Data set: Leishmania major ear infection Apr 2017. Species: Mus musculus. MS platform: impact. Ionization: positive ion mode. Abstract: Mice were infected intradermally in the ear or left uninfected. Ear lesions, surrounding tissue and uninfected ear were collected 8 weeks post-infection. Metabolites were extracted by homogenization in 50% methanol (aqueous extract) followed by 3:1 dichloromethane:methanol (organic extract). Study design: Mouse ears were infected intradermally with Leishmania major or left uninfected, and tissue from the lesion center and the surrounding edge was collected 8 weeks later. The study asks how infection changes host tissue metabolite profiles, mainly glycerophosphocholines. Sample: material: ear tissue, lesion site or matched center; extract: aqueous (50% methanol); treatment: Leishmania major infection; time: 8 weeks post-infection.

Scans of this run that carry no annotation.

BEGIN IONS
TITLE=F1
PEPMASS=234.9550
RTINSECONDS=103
97.0039 5
136.9408 5
148.0553 6
152.9576 8
165.9908 5
168.9834 8
169.9373 9
173.9506 5
186.0648 6
186.9399 6
198.9331 6
201.9359 8
216.9429 25
234.9553 100
END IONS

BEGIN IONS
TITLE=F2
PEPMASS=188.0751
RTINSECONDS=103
84.9662 40
90.9540 17
91.0602 13
97.9750 13
115.0617 27
118.0716 100
118.9497 11
119.0728 12
142.0702 16
143.0781 41
144.0832 21
146.0640 28
152.9592 13
188.0760 18
END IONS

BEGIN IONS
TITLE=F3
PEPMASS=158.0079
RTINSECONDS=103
79.0016 6
97.0033 8
97.0127 10
104.0028 12
105.0049 4
115.9748 6
124.9825 10
125.0068 5
133.9856 76
134.9466 5
134.9867 6
142.9910 100
143.9904 9
152.9587 5
END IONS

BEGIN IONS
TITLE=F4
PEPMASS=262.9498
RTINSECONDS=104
84.9654 25
152.9592 14
183.9800 13
193.0013 18
195.0544 14
202.0883 17
204.9216 16
214.9287 14
228.9483 16
234.9544 100
235.9527 31
244.9342 50
252.9664 25
262.9462 16
END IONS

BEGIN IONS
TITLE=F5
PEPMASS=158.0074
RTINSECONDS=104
79.0024 10
97.0138 16
104.0017 7
106.9989 6
111.9714 4
113.0067 3
115.9769 10
124.9799 9
125.0074 5
133.9852 50
134.9882 7
142.9899 100
143.9912 13
152.9545 5
END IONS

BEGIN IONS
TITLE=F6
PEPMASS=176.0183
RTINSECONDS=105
79.0066 11
84.9665 100
88.0824 11
88.9590 12
100.9969 11
102.9771 17
125.0074 15
128.9599 10
130.0716 11
134.9480 13
138.9653 19
152.9571 17
156.9665 41
158.9738 11
END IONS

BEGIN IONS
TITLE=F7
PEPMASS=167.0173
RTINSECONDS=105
84.9671 100
94.0705 3
102.9777 21
103.0480 4
103.0612 7
103.9995 3
112.9851 2
120.0876 33
121.0909 3
124.0951 3
125.9927 3
138.9974 3
152.9249 2
156.9808 2
END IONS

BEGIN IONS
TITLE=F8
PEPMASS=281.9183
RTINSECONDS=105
84.9654 11
117.9930 8
186.9400 10
227.8862 24
228.8916 9
237.8901 8
244.9434 18
258.9076 10
263.9057 100
264.9137 11
265.8982 12
269.9243 14
270.9222 9
281.9179 22
END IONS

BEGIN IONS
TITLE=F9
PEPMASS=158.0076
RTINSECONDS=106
79.0040 12
85.9927 3
97.0144 7
104.0026 11
106.9994 5
115.9734 6
124.9792 10
125.0088 5
125.9792 3
133.9846 59
134.9903 5
142.9899 100
143.9892 7
152.9575 5
END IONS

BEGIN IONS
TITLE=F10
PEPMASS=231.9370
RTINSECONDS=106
84.9652 100
85.0322 56
96.9998 65
98.9806 59
142.0081 49
148.9497 55
151.0257 48
158.9334 56
162.9713 56
184.9707 89
186.9353 48
202.9590 66
203.9441 80
213.9295 56
END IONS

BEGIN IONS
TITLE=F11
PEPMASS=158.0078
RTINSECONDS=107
79.0041 4
90.9528 6
97.0123 12
97.9630 4
104.0026 13
106.9975 7
124.9806 11
125.0096 6
133.9848 47
134.9465 5
134.9818 6
142.9896 100
143.9888 5
151.9949 9
END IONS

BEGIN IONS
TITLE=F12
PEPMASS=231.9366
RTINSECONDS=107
84.0538 69
85.0370 60
86.0394 42
118.9671 42
134.9457 51
168.9273 48
170.9581 49
174.9917 92
184.9775 56
186.9279 45
194.9577 61
204.9516 100
216.9489 42
227.9673 73
END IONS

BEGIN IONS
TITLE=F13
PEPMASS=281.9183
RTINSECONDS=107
97.0799 8
103.0607 7
131.0924 7
136.0693 8
193.8600 6
203.9438 10
209.0927 6
219.0230 7
227.8888 8
238.9229 11
245.8931 11
263.9091 100
264.9085 19
281.9189 26
END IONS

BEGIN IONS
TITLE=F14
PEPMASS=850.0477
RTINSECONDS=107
175.9937 13
232.9254 9
243.9450 8
245.9365 30
266.9283 7
297.9308 8
299.9227 15
319.9322 20
543.9620 13
563.9739 8
675.9719 25
807.9985 100
809.0050 24
850.0379 11
END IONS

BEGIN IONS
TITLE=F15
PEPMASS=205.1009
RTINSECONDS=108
91.0607 11
115.0598 19
117.0648 11
117.0739 13
118.0712 100
130.0710 28
132.0865 24
142.0703 14
143.0781 31
144.0860 22
146.0646 60
159.0972 8
170.0636 12
188.0739 36
END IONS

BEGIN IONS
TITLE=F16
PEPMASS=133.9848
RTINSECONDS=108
88.9596 10
93.0279 6
97.0037 20
104.0018 26
105.0045 7
106.0047 11
108.9669 8
113.0062 7
115.9748 9
116.9368 13
123.0147 13
124.9815 42
125.9641 8
133.9841 100
END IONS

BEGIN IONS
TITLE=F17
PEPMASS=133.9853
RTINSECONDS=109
79.0005 16
84.9681 8
85.9943 13
92.9575 9
94.9973 7
97.0136 19
104.0007 36
106.9643 7
113.0077 11
115.9743 16
116.9370 12
124.9790 48
131.0246 7
133.9858 100
END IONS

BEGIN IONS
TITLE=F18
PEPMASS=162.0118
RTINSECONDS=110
78.9938 22
84.9686 33
95.9960 15
97.0041 14
104.0006 52
106.9714 14
125.9727 19
133.9881 31
135.0151 19
136.9444 14
142.9910 100
143.9940 16
151.9946 14
152.9545 17
END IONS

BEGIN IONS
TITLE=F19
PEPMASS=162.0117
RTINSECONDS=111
84.9647 22
85.9932 11
102.9783 10
104.0010 19
108.0046 13
121.9718 9
124.9786 28
125.9703 10
133.9844 69
142.9691 22
142.9897 100
143.9927 10
152.9642 12
153.9551 9
END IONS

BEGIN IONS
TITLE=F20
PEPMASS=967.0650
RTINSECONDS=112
212.9236 11
247.9362 18
319.9320 7
321.9289 9
453.9470 7
563.9755 6
565.9614 20
677.9627 7
678.0103 7
789.9774 13
790.9871 7
921.8993 9
922.0076 100
923.0186 16
END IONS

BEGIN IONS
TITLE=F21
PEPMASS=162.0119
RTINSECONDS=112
78.9931 5
84.9689 26
94.9992 5
97.0021 11
97.9736 5
102.9794 7
104.0022 20
105.0094 4
117.9880 8
123.0086 5
124.9807 17
133.9853 26
142.9892 100
152.9592 7
END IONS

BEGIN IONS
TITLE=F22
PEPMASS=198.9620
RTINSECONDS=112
84.9682 36
103.9999 9
107.0046 10
107.0957 9
125.0074 10
138.9657 19
146.9792 12
152.9420 9
156.9680 41
173.1605 9
174.9817 100
175.9746 13
176.9854 53
188.9741 18
END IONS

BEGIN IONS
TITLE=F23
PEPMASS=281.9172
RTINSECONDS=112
174.9916 8
193.9294 8
203.9432 17
211.9078 8
227.8927 23
234.9585 9
245.9032 18
255.8874 9
256.9561 9
263.9073 100
264.9073 11
265.8842 13
265.9057 9
269.9199 8
END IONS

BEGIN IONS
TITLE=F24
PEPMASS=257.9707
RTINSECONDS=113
84.0508 17
84.9673 25
86.9663 14
97.9455 12
133.9822 43
134.1528 18
142.9898 41
171.9370 13
177.0118 16
216.9363 18
230.9372 15
234.9557 100
252.9683 37
254.9616 16
END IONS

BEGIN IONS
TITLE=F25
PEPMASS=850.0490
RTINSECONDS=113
175.9895 9
243.9459 8
245.9427 16
248.9156 10
254.9717 8
266.9341 11
319.9500 6
339.9519 10
421.9973 6
452.9504 9
563.9583 11
675.9908 20
808.0029 100
809.0043 15
END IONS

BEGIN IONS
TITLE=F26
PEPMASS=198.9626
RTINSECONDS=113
84.9674 28
90.9542 16
97.0023 13
113.0434 12
116.9354 18
156.9657 21
174.9819 100
176.9852 53
188.9774 16
190.9728 12
192.9871 21
194.9939 33
196.9927 11
198.9613 13
END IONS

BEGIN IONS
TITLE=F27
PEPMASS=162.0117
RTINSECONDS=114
74.9604 13
84.9683 24
85.9938 9
93.0300 8
94.9994 8
97.0021 17
104.0022 57
110.9855 8
133.9857 32
134.9525 12
142.9595 10
142.9897 100
151.9959 8
155.9860 8
END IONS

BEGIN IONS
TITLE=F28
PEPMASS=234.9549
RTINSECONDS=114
84.9665 10
113.0051 6
122.9832 6
143.9825 6
149.0183 7
153.9671 8
186.9379 11
198.9402 12
199.9276 7
200.9292 6
204.9522 12
205.9194 7
216.9453 19
234.9532 100
END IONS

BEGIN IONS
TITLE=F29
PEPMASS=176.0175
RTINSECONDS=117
78.9949 21
84.9663 100
86.9673 16
90.9544 16
91.0622 11
97.0105 25
102.9743 21
120.9863 14
131.0075 14
156.9716 33
158.9738 13
163.9696 14
167.0251 14
172.9739 23
END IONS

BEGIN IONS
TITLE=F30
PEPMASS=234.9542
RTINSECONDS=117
74.9630 6
84.9666 12
95.0680 6
132.9157 5
170.9324 6
174.9883 9
183.9227 9
186.9374 6
187.1525 6
187.9447 7
202.9549 7
204.9586 6
216.9414 6
234.9539 100
END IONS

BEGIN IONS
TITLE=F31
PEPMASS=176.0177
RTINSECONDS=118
79.9949 15
84.9663 100
86.0134 14
97.0144 29
98.9806 13
136.0049 13
138.9637 23
140.9692 19
153.9626 14
154.9463 18
156.9666 77
158.9724 31
164.9807 19
170.9683 33
END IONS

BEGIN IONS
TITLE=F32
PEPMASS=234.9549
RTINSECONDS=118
84.9640 10
140.9921 6
168.9260 10
168.9841 6
169.9362 10
173.9809 5
180.9156 6
185.9300 5
188.9383 5
198.9297 7
203.9464 7
204.9395 6
216.9440 28
234.9565 100
END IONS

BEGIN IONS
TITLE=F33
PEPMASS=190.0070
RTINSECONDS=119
84.9672 100
85.0704 7
97.0837 7
102.9755 40
119.0762 7
122.9731 9
126.9471 7
131.9367 7
134.9525 11
135.0830 8
140.9831 7
146.0661 8
171.9826 8
174.9816 12
END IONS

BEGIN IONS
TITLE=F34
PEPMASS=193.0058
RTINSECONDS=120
84.9678 100
102.9748 19
107.0582 25
118.9496 8
120.9868 8
134.9477 8
135.0444 12
137.0184 8
138.9749 9
150.9879 10
174.9512 9
174.9794 16
186.9396 16
188.9772 19
END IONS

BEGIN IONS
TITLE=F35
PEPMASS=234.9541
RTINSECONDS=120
100.9972 7
117.0743 7
167.9833 7
169.9436 7
172.0504 7
173.0063 7
178.9244 9
189.0541 8
198.9328 9
203.9430 8
211.9451 7
216.9475 10
225.0536 7
234.9556 100
END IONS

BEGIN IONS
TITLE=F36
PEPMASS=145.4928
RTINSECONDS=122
78.9919 3
84.9685 8
95.0004 6
97.0018 7
102.0256 3
102.9760 5
104.0020 11
106.9699 5
116.9733 5
124.9809 17
133.9852 42
134.9860 3
142.9903 100
143.9918 7
END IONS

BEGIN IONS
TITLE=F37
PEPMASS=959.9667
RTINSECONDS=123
183.9607 7
286.0103 7
303.9730 11
341.9394 7
451.9693 7
462.0086 8
463.9363 7
559.2563 7
662.9308 7
671.3527 8
767.3252 9
921.9787 20
957.9944 34
959.9695 100
END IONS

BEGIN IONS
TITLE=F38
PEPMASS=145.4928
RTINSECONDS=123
84.0842 5
84.9669 23
85.9912 4
86.1022 6
97.0001 6
104.0014 5
115.9781 9
117.0637 4
124.9772 10
133.9626 4
133.9858 27
134.9855 7
142.9905 100
143.9899 3
END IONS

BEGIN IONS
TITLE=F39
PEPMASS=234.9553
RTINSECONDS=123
84.9659 11
158.1008 7
164.0255 7
179.9509 7
186.9428 9
187.9519 7
195.9212 8
198.9340 13
203.9382 11
212.9675 7
213.9609 7
214.9209 7
216.9478 25
234.9516 100
END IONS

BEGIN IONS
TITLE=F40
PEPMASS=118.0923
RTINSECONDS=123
78.9940 7
85.9949 4
94.9974 10
95.1155 6
96.9856 5
97.0132 7
102.9781 3
104.0020 100
104.9993 4
105.0537 3
113.0071 18
115.0401 6
118.0914 19
END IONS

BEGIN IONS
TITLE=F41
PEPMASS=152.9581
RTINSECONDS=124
79.0042 64
86.0147 21
97.0123 29
104.0012 18
105.0002 18
105.0230 22
110.0173 16
110.0414 16
110.8658 25
116.9394 43
134.9345 23
134.9509 25
147.0020 23
152.9579 100
END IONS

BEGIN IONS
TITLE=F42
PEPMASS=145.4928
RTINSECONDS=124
86.1032 8
86.9692 9
95.0005 5
100.1218 5
104.0021 10
106.9700 9
118.9736 6
124.9800 22
133.9845 72
134.9489 10
135.9880 6
137.0486 5
142.9907 100
143.9916 6
END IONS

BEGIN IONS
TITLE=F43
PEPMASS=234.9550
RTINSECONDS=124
84.9698 7
168.9776 9
169.9351 6
174.9286 6
186.9462 7
200.9321 10
200.9558 6
203.9395 7
204.9472 10
209.9461 7
211.9303 6
216.9446 24
230.9348 6
234.9551 100
END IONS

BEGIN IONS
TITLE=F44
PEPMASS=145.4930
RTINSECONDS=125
84.9665 20
85.9902 5
86.1040 10
91.0587 5
96.9998 4
106.9667 7
107.0268 5
115.9745 17
124.9834 9
125.9667 5
133.9840 25
134.9451 6
142.9896 100
143.9904 8
END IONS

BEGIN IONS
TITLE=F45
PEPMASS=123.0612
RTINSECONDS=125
78.0404 24
79.0600 12
79.8927 11
80.0577 90
81.9848 12
84.0203 14
96.0493 12
97.0104 11
98.9949 13
104.0045 13
104.9791 11
113.0075 23
115.9750 12
123.0617 100
END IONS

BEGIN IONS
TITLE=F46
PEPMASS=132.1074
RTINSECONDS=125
84.9663 100
85.9703 8
86.0131 5
86.1003 9
86.9712 6
90.0615 10
102.9764 26
103.9823 5
104.0031 20
116.9382 6
118.9769 5
120.9880 6
122.0249 5
124.9786 5
END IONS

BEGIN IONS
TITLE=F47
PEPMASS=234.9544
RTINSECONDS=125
117.0016 12
118.0722 13
172.9586 13
174.9861 14
183.9144 15
185.9289 15
186.9382 21
198.9377 26
204.9514 11
205.9623 11
212.9702 15
216.9409 25
222.9486 13
234.9560 100
END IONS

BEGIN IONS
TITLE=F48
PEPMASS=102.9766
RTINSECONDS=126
84.9667 100
94.9861 15
95.0692 4
102.9752 17
END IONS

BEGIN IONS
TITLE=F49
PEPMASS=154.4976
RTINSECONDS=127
79.0233 5
86.0094 5
94.9982 5
97.0021 8
97.9640 6
104.0032 44
106.9716 5
116.9899 5
120.0159 6
124.9809 12
133.9854 40
141.0673 5
142.9894 100
151.9977 6
END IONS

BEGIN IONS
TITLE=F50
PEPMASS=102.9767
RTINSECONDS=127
76.5229 13
76.8607 5
84.9664 100
86.6919 5
102.9768 17
END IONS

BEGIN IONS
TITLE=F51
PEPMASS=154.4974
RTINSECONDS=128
88.9603 10
90.9550 12
96.0480 8
104.0038 30
107.9548 8
118.0182 9
118.9277 7
119.0108 13
124.9808 24
133.9851 53
134.9472 8
142.9906 100
145.9315 7
147.0034 10
END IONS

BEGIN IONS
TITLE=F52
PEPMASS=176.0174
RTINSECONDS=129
79.0048 25
84.9670 100
86.0153 15
97.0145 45
98.9803 14
105.0125 16
106.9992 47
125.0075 16
131.0085 15
134.9483 30
138.9646 39
152.9587 15
156.9681 56
172.9742 34
END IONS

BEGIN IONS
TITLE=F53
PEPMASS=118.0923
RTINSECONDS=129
75.9542 4
78.9921 9
88.9885 4
89.9436 4
94.9979 43
97.0001 14
104.0028 100
113.0101 6
118.0915 22
END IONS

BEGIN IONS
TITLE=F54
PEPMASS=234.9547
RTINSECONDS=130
98.9784 7
125.9712 8
164.0229 9
174.9762 9
183.9118 5
186.9395 24
198.9204 8
201.9174 11
203.9460 15
204.9511 10
213.9271 12
216.9389 12
219.9312 6
234.9519 100
END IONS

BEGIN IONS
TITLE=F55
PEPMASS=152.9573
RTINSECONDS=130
79.0057 27
94.9976 14
97.0144 61
100.9980 16
103.9993 29
109.0504 11
110.0641 11
111.0523 10
116.9395 10
124.0627 10
125.0030 18
134.9462 64
135.9495 13
152.9569 100
END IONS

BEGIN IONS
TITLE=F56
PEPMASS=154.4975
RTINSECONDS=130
78.9853 5
90.0171 6
97.0058 11
104.0033 37
105.0020 6
106.9596 6
107.0083 5
108.9651 5
112.0773 6
113.0056 5
129.9917 7
133.9845 59
142.9907 100
152.9523 6
END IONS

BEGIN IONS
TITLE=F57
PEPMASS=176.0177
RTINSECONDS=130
84.9664 100
95.0116 8
97.0126 19
102.9757 20
116.9355 9
120.9854 9
125.0047 11
126.9787 7
136.0119 7
138.9650 12
152.9572 10
156.9660 24
158.9764 14
170.9703 11
END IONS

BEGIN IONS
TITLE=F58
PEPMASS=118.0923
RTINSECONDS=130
85.9904 3
94.9980 33
97.0035 29
103.0608 4
104.0027 100
105.0033 7
105.9998 10
113.0039 9
118.0940 35
END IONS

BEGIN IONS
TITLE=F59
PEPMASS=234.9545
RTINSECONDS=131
93.0733 6
128.0768 6
136.9604 8
166.9654 7
169.9828 7
175.0296 7
181.9259 6
188.9417 8
198.9354 12
203.9408 16
204.9486 10
213.9236 11
216.9411 26
234.9561 100
END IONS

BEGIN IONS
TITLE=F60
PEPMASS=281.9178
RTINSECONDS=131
120.0345 7
129.1028 6
171.0371 7
185.9358 6
188.9339 8
191.9521 8
203.9413 11
204.9488 7
227.8847 10
245.9002 21
261.9116 7
263.9060 100
264.9032 14
281.9208 25
END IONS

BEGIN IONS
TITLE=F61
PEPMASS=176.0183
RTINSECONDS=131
79.0039 26
84.9671 100
88.9591 27
97.0147 37
102.9752 23
112.9948 22
125.0081 40
133.0583 15
138.9609 15
149.0158 19
152.9591 27
156.9670 65
167.0324 17
170.9680 25
END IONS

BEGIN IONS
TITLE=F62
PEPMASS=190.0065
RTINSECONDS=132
75.0508 7
84.9666 100
86.0111 10
102.9762 6
107.0007 7
120.9854 11
147.0063 10
153.9599 6
158.9885 10
165.1344 12
167.0291 8
170.9417 6
170.9717 12
174.9768 6
END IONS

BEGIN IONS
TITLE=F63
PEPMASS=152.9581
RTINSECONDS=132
88.9596 19
94.9981 22
97.0136 94
106.9975 19
110.0418 21
117.9332 19
119.9651 19
133.0021 17
134.9503 100
135.0886 16
137.1779 27
140.9855 24
141.0050 28
152.9590 88
END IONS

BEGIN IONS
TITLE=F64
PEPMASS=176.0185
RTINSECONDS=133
84.9664 100
97.0155 85
102.9764 42
106.9965 25
116.9787 31
120.9872 32
131.0050 34
135.9446 22
138.9559 33
146.0673 30
152.9548 32
156.9710 89
157.9631 37
169.0022 22
END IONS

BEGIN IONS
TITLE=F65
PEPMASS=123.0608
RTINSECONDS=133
78.0184 8
79.0481 6
80.0567 48
90.9869 6
94.9973 5
96.0520 16
97.0109 9
104.0021 18
105.0765 10
106.0192 9
115.0084 6
115.9468 8
119.0669 7
123.0616 100
END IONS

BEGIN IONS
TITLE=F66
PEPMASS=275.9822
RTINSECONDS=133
84.9674 50
103.0593 11
134.9478 39
170.9661 17
174.9911 10
186.9400 13
188.9732 11
194.9954 12
203.9460 18
216.9492 13
234.9539 100
235.9509 13
236.9451 21
252.9649 33
END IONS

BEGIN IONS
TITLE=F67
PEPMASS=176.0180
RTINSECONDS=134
74.9845 37
79.0040 41
84.9663 100
95.0185 59
96.0138 26
97.0141 61
116.9944 26
117.0358 30
131.0088 25
138.9571 26
150.9747 42
154.9440 41
156.9691 39
170.9666 25
END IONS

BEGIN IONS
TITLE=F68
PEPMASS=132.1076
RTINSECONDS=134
81.0001 11
84.9684 100
86.0140 9
86.1043 46
90.0616 9
102.9766 17
104.0035 11
105.0490 9
106.0011 14
108.9647 11
116.9742 7
120.9865 8
124.9905 21
125.1622 6
END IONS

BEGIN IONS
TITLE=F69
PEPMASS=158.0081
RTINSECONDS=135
79.0044 41
90.9557 21
97.0150 56
104.0000 10
106.9967 12
115.0973 12
116.9869 16
124.9817 20
125.0069 87
125.0335 12
133.9851 100
134.1781 11
134.9463 10
142.9873 64
END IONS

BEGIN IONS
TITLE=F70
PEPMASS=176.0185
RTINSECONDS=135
79.0011 43
84.9679 58
95.0155 100
97.0137 72
98.9816 27
123.0183 42
125.0070 28
136.9786 30
139.0350 35
144.9942 40
147.9713 24
158.9679 28
170.9695 27
176.0195 26
END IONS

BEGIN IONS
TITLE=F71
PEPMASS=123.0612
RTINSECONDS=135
78.9935 11
80.0556 58
81.0585 8
88.0264 13
89.0422 9
90.9548 7
96.0120 12
96.0546 13
106.0236 7
111.0290 8
115.0152 10
115.9755 8
116.9566 8
123.0619 100
END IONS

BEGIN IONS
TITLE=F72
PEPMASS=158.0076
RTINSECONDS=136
76.9895 13
79.0035 36
87.0289 12
97.0147 100
104.0053 13
106.9975 15
113.0244 11
116.9541 10
116.9799 27
125.0083 42
125.9696 13
133.9858 68
140.9968 10
142.9878 60
END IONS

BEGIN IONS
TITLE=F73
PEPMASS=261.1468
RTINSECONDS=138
84.0515 100
84.0873 82
86.1028 98
87.1061 27
98.0691 12
110.0775 36
120.0877 47
129.1097 20
130.0582 16
131.0738 17
136.0818 14
143.0767 13
144.0847 13
146.0674 13
END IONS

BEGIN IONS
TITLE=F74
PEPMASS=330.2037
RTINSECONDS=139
83.0688 15
84.0509 41
84.0880 100
86.1029 50
87.1055 8
93.0516 8
102.0611 8
110.0780 25
112.0954 9
120.0864 24
129.1086 39
195.1172 10
217.1221 18
229.1596 8
END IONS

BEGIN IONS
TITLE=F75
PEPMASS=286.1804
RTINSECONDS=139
83.0683 26
84.0514 24
84.0880 100
86.1035 27
95.0685 10
103.0593 15
110.0778 46
112.0932 11
113.0765 18
120.0885 20
129.1079 28
147.0237 10
151.1308 9
166.0935 14
END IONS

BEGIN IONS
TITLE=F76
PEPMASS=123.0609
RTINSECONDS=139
78.0411 14
78.9730 5
80.0556 68
81.0173 9
87.0276 9
93.0271 11
95.0548 9
97.0353 5
105.0782 6
123.0607 100
END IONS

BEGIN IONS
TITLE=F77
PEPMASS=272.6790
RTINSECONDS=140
83.0663 21
84.0522 18
84.0880 100
84.9678 8
86.1039 31
103.0623 15
110.0770 32
111.0797 7
112.0893 8
116.0747 10
120.0863 23
129.1070 42
146.0643 7
186.1276 11
END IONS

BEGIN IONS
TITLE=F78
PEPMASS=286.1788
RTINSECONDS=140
84.0881 100
86.1033 62
110.0779 82
120.0875 37
127.0876 27
129.1048 17
139.0917 16
139.1069 12
141.1135 13
147.1235 12
159.0960 12
173.0888 18
229.1606 12
263.9054 21
END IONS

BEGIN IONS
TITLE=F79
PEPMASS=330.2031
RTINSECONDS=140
84.0515 49
84.0877 100
86.1036 73
93.0518 13
95.0661 18
98.0591 11
110.0780 24
120.0863 38
127.0933 15
129.1051 38
139.0932 13
141.1101 15
217.1198 36
229.1574 23
END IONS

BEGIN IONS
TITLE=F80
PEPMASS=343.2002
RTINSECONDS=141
83.0700 10
84.0518 58
84.0878 100
86.1036 48
91.0621 13
102.0630 10
110.0759 58
113.0772 10
115.0949 12
120.0861 23
129.1091 36
131.0442 11
136.0791 12
147.1202 12
END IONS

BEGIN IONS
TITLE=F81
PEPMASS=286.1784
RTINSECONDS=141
83.0683 34
84.0523 22
84.0876 100
86.1048 53
88.0449 23
103.0588 28
110.0778 94
120.0869 68
127.0913 49
129.1095 23
159.1025 24
223.1579 32
229.1616 33
263.9131 23
END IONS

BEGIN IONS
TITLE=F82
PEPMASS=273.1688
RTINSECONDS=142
84.0514 32
84.0877 100
86.0629 15
86.1030 71
95.0681 21
103.0592 15
110.0767 55
120.0879 51
122.0740 16
129.1062 28
130.0694 30
146.0638 19
159.0973 24
210.1435 16
END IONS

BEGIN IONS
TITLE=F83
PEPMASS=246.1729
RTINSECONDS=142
84.0897 5
85.0356 100
86.1031 11
103.0607 2
110.0773 4
120.0833 2
125.0776 2
187.1021 5
246.1737 15
END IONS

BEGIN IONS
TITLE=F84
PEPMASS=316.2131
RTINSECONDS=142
81.0775 39
83.0665 9
84.0504 10
84.0886 59
86.1032 24
87.0504 5
102.0976 100
110.0785 25
115.0438 15
120.0869 14
123.1222 7
128.1117 8
129.1077 8
316.2147 20
END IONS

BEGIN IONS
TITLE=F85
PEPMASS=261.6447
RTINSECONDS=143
84.0865 100
86.1024 42
89.0541 17
103.0617 61
104.0606 34
107.0673 15
120.0851 47
122.0728 15
125.0745 14
129.1057 70
130.0939 26
132.1100 21
219.1076 14
226.1560 19
END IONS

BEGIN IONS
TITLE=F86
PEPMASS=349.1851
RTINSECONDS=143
84.0518 24
84.0875 52
86.1033 72
91.0616 18
95.0690 12
103.0607 9
110.0747 37
112.0928 13
120.0859 23
127.0916 11
129.1104 27
229.1242 10
283.1574 10
349.1838 100
END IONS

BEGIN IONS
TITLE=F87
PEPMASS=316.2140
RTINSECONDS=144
81.0768 38
82.0808 6
84.0526 14
84.0877 51
86.1042 32
95.0908 8
102.0978 100
110.0769 24
115.0469 10
120.0863 20
123.1229 23
129.1101 17
130.0688 5
316.2141 16
END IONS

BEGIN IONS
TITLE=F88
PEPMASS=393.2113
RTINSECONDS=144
83.0695 8
84.0511 18
84.0878 63
86.1043 34
87.0621 4
110.0775 41
120.0861 27
123.1226 5
129.1096 20
136.0785 9
155.0870 6
173.0991 4
201.1258 6
393.2103 100
END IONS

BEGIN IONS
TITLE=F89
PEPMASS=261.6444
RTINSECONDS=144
84.0500 21
84.0855 100
86.1068 21
96.0860 15
104.0611 15
107.0568 12
120.0886 61
121.0725 12
129.1087 16
147.0028 11
158.9968 12
170.0626 11
193.1539 13
226.1538 10
END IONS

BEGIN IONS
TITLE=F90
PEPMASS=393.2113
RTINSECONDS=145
84.0525 21
84.0883 81
85.0929 10
86.1042 46
91.0612 10
110.0785 33
120.0869 39
127.0929 11
129.1065 23
136.0804 10
156.0831 8
159.0971 10
229.1630 9
393.2107 100
END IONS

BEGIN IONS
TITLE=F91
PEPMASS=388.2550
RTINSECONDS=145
83.0684 7
84.0529 13
84.0873 70
85.0504 7
86.1035 100
110.0765 33
111.0976 8
120.0866 27
129.1081 26
130.0971 7
136.0783 10
142.0758 9
181.0588 10
261.1334 8
END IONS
